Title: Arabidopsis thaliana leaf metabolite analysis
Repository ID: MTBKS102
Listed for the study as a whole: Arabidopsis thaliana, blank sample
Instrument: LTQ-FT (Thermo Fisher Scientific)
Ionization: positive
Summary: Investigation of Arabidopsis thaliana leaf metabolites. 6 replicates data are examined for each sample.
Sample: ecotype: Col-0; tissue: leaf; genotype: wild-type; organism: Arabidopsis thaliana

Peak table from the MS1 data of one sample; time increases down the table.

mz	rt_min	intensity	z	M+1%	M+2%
967.332	39.90	3.2e4	-	-	-
376.042	39.90	2.2e4	-	-	-
1216.568	39.90	2.0e4	-	-	-
951.369	39.91	3.3e4	-	-	-
335.061	39.91	3.2e4	-	-	-
1042.510	39.91	2.3e4	2	83	-
484.170	39.93	1.8e4	-	-	-
609.264	39.95	1.0e4	-	-	-
378.028	39.96	7.4e3	-	-	-
235.183	39.98	3.5e4	-	-	-
1184.579	39.99	3.6e4	1	66	-
236.184	40.02	2.8e4	-	-	-
311.001	40.04	1.4e4	-	-	-
236.184	40.07	3.2e4	-	-	-
611.288	40.10	9.1e3	-	-	-
1202.592	40.11	2.4e4	-	-	-
810.387	40.17	8.5e3	-	-	-
380.036	40.19	1.1e4	-	-	-
235.182	40.20	3.8e4	-	-	-
810.890	40.23	7.5e3	-	-	-
810.946	40.28	1.5e4	-	-	-
307.996	40.29	1.1e4	-	-	-
311.995	40.33	3.0e4	-	-	-
1160.579	40.37	2.6e4	-	-	-
1101.644	40.39	9.0e3	-	-	-
309.004	40.42	1.5e4	-	-	-
540.612	40.43	3.7e4	-	-	-
271.188	40.46	2.4e4	-	-	-
236.184	40.52	3.1e4	-	-	-
309.004	40.58	1.9e4	-	-	-
540.947	40.60	2.9e4	-	-	-
376.031	40.64	7.3e3	-	-	-
1125.632	40.66	1.3e4	-	-	-
1188.574	40.69	3.9e4	1	71	30
236.184	40.69	2.9e4	-	-	-
609.290	40.69	2.3e4	-	-	-
1101.645	40.72	1.1e4	-	-	-
1140.654	40.75	2.1e4	-	-	-
607.265	40.77	1.5e4	-	-	-
810.889	40.78	8.3e3	-	-	-
309.004	40.83	1.1e4	-	-	-
811.920	40.84	1.9e4	-	-	-
380.036	40.87	8.6e3	-	-	-
308.004	40.89	1.5e4	-	-	-
496.239	40.90	2.6e4	-	-	-
1101.645	40.99	8.6e3	-	-	-
953.435	41.04	1.7e4	-	-	-
1217.608	41.08	1.7e4	-	-	-
1188.610	41.08	1.5e4	-	-	-
236.184	41.10	3.3e4	-	-	-
311.001	41.11	1.4e4	-	-	-
540.612	41.13	3.3e4	-	-	-
1216.604	41.14	2.7e4	-	-	-
311.995	41.16	2.9e4	-	-	-
376.031	41.18	6.7e3	-	-	-
236.185	41.19	2.1e4	-	-	-
376.042	41.28	1.8e4	-	-	-
540.946	41.30	2.3e4	-	-	-
236.184	41.31	3.0e4	-	-	-
1125.629	41.31	1.3e4	-	-	-
234.098	41.36	4.2e4	-	-	-
607.265	41.36	1.2e4	-	-	-
249.206	41.37	9.6e3	-	-	-
236.184	41.39	2.9e4	-	-	-
378.039	41.39	1.4e4	-	-	-
1140.656	41.40	2.5e4	-	-	-
271.188	41.42	1.8e4	-	-	-
811.918	41.43	2.0e4	-	-	-
1101.641	41.45	6.6e3	-	-	-
376.042	41.48	1.5e4	-	-	-
378.027	41.48	8.2e3	-	-	-
1123.624	41.80	3.3e4	-	-	-
235.178	42.15	1.9e4	-	-	-
540.612	42.16	3.5e4	-	-	-
611.288	42.16	1.4e4	-	-	-
376.042	42.21	1.7e4	-	-	-
377.041	42.22	2.0e4	-	-	-
236.184	42.24	3.0e4	-	-	-
307.996	42.28	7.9e3	-	-	-
611.287	42.31	1.2e4	-	-	-
1103.703	42.33	3.2e4	-	-	-
1125.630	42.33	1.7e4	-	-	-
1120.728	42.33	1.3e4	-	-	-
309.004	42.36	1.3e4	-	-	-
810.889	42.38	9.3e3	-	-	-
610.294	42.41	7.1e3	-	-	-
376.031	42.42	1.1e4	-	-	-
236.184	42.48	3.2e4	-	-	-
378.028	42.48	1.0e4	-	-	-
307.996	42.48	9.0e3	-	-	-
540.947	42.50	2.6e4	-	-	-
311.001	42.50	1.2e4	-	-	-
1101.644	42.50	8.1e3	-	-	-
311.995	42.51	3.4e4	-	-	-
1125.629	42.54	1.3e4	-	-	-
831.450	42.57	4.2e4	-	-	-
629.405	42.57	2.7e4	-	-	-
773.447	42.57	2.4e4	-	-	-
809.468	42.57	2.2e4	1	56	-
611.287	42.59	1.3e4	-	-	-
610.293	42.59	1.2e4	-	-	-
647.415	42.62	1.0e4	-	-	-
849.461	42.63	1.4e4	-	-	-
888.531	42.65	1.3e4	-	-	-
609.264	42.66	1.4e4	-	-	-
235.178	42.68	2.0e4	-	-	-
1124.627	42.70	2.7e4	-	-	-
1119.726	42.70	2.6e4	-	-	-
1140.655	42.74	1.7e4	-	-	-
1101.644	42.74	9.9e3	-	-	-
810.388	42.76	8.4e3	-	-	-
309.993	42.76	8.2e3	-	-	-
1118.723	42.77	3.8e4	-	-	-
380.032	42.77	3.4e4	-	-	-
309.004	42.80	1.5e4	-	-	-
811.919	42.83	2.2e4	-	-	-
810.890	42.85	8.0e3	-	-	-
249.206	42.88	1.5e4	-	-	-
378.040	42.91	1.0e4	-	-	-
307.996	43.05	8.7e3	-	-	-
236.184	43.09	3.2e4	-	-	-
249.206	43.12	3.6e4	-	-	-
861.497	43.12	1.5e4	-	-	-
609.299	43.14	7.3e3	-	-	-
856.542	43.18	1.4e4	1	82	-
308.003	43.26	1.5e4	-	-	-
609.264	43.27	9.3e3	-	-	-
376.031	43.27	8.7e3	-	-	-
1101.643	43.30	1.1e4	-	-	-
307.995	43.30	7.6e3	-	-	-
378.028	43.32	8.9e3	-	-	-
858.521	43.35	1.2e4	-	-	-
1123.554	43.43	8.8e3	-	-	-
311.001	43.44	1.7e4	-	-	-
647.416	43.49	1.3e4	-	-	-
307.996	43.49	1.0e4	-	-	-
540.947	43.50	2.0e4	-	-	-
611.394	43.50	1.3e4	-	-	-
811.440	43.50	1.1e4	-	-	-
809.468	43.52	3.4e4	1	43	-
607.265	43.58	1.3e4	-	-	-
609.264	43.58	8.2e3	-	-	-
311.995	43.59	3.1e4	-	-	-
810.888	43.61	1.0e4	-	-	-
379.038	43.62	1.7e4	-	-	-
378.029	43.75	7.1e3	-	-	-
1125.630	43.82	1.4e4	-	-	-
309.004	43.87	1.5e4	-	-	-
236.184	43.88	3.2e4	-	-	-
540.947	43.90	3.0e4	-	-	-
380.032	43.93	3.1e4	-	-	-
378.039	43.93	1.3e4	-	-	-
607.265	43.94	1.0e4	-	-	-
379.038	43.96	1.5e4	-	-	-
858.521	43.97	2.7e4	1	49	-
863.476	43.97	2.3e4	1	63	-
886.516	44.00	1.1e4	-	-	-
311.995	44.07	3.1e4	-	-	-
271.188	44.22	1.0e4	-	-	-
811.919	44.28	1.4e4	-	-	-
1101.644	44.31	8.2e3	-	-	-
886.516	44.35	1.4e4	-	-	-
378.039	44.35	1.4e4	-	-	-
271.188	44.35	1.3e4	-	-	-
236.184	44.39	2.6e4	-	-	-
1253.529	44.43	1.2e4	-	-	-
379.038	44.45	1.6e4	-	-	-
311.995	44.46	3.3e4	-	-	-
376.042	44.46	2.1e4	-	-	-
858.520	44.49	1.4e4	-	-	-
863.476	44.52	1.6e4	-	-	-
309.004	44.54	1.4e4	-	-	-
236.184	44.57	3.3e4	-	-	-
810.500	44.57	1.6e4	-	-	-
611.394	44.63	2.1e4	-	-	-
811.920	44.63	1.4e4	-	-	-
1101.641	44.64	9.5e3	-	-	-
873.461	44.66	2.3e4	-	-	-
729.382	44.69	1.9e4	-	-	-
236.184	44.70	3.3e4	-	-	-
860.485	44.75	1.3e4	-	-	-
1175.618	44.86	1.2e4	-	-	-
609.265	44.87	5.5e3	-	-	-
380.032	44.90	3.1e4	-	-	-
271.188	44.90	9.7e3	-	-	-
1120.726	44.92	9.1e3	-	-	-
854.526	44.93	2.4e4	-	-	-
859.481	44.95	2.7e4	-	-	-
235.182	44.98	3.7e4	-	-	-
378.039	44.98	1.5e4	-	-	-
236.184	45.02	3.2e4	-	-	-
376.042	45.02	1.4e4	-	-	-
1101.642	45.02	7.6e3	-	-	-
376.031	45.02	6.5e3	-	-	-
309.004	45.04	1.5e4	-	-	-
886.515	45.04	1.4e4	-	-	-
540.947	45.05	2.1e4	-	-	-
607.265	45.07	9.5e3	-	-	-
271.188	45.16	1.2e4	-	-	-
609.293	45.16	1.1e4	-	-	-
